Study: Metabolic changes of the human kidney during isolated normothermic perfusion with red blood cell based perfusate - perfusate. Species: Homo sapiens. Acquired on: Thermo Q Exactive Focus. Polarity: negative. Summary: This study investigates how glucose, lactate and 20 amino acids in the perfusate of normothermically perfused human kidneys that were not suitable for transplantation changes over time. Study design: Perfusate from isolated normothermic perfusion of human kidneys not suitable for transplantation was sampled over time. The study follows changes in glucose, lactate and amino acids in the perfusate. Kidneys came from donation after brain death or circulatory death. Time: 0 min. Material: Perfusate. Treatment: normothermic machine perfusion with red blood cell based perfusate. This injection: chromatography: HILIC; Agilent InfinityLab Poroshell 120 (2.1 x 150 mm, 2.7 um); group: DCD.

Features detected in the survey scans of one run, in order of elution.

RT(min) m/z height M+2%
7.49 140.986 7.5e4 -
7.49 379.145 4.4e4 -
7.50 289.050 4.5e4 -
7.60 373.125 2.6e5 -
7.60 127.001 2.3e5 -
7.61 105.019 7.4e4 -
7.61 125.900 3.3e4 -
7.63 218.033 1.2e5 -
7.63 372.129 6.2e4 -
7.64 71.014 1.9e5 -
7.65 231.081 1.8e5 -
7.65 222.046 4.0e4 -
7.65 105.989 3.6e4 -
7.65 119.000 3.5e4 -
7.66 226.065 4.2e4 -
7.66 243.055 2.3e5 -
7.67 266.049 3.6e4 -
7.67 232.105 3.1e4 -
7.69 250.076 2.9e4 -
7.71 153.017 5.8e4 -
7.72 71.014 2.1e5 -
7.75 249.095 2.1e5 -
7.75 264.072 1.8e5 -
7.75 244.093 9.1e4 -
7.75 247.068 5.8e4 -
7.75 261.059 5.6e4 -
7.76 371.159 5.6e4 -
7.76 366.163 4.7e4 -
7.76 448.131 3.1e4 -
7.77 118.041 2.5e5 -
7.77 267.072 4.1e4 -
7.78 71.014 2.2e5 -
7.78 184.073 1.3e5 -
7.79 123.048 1.9e5 -
7.79 117.019 6.8e4 -
7.79 136.052 5.4e4 -
7.80 162.049 6.8e4 -
7.80 376.144 3.8e4 -
7.81 149.055 2.1e5 -
7.81 71.014 2.4e5 -
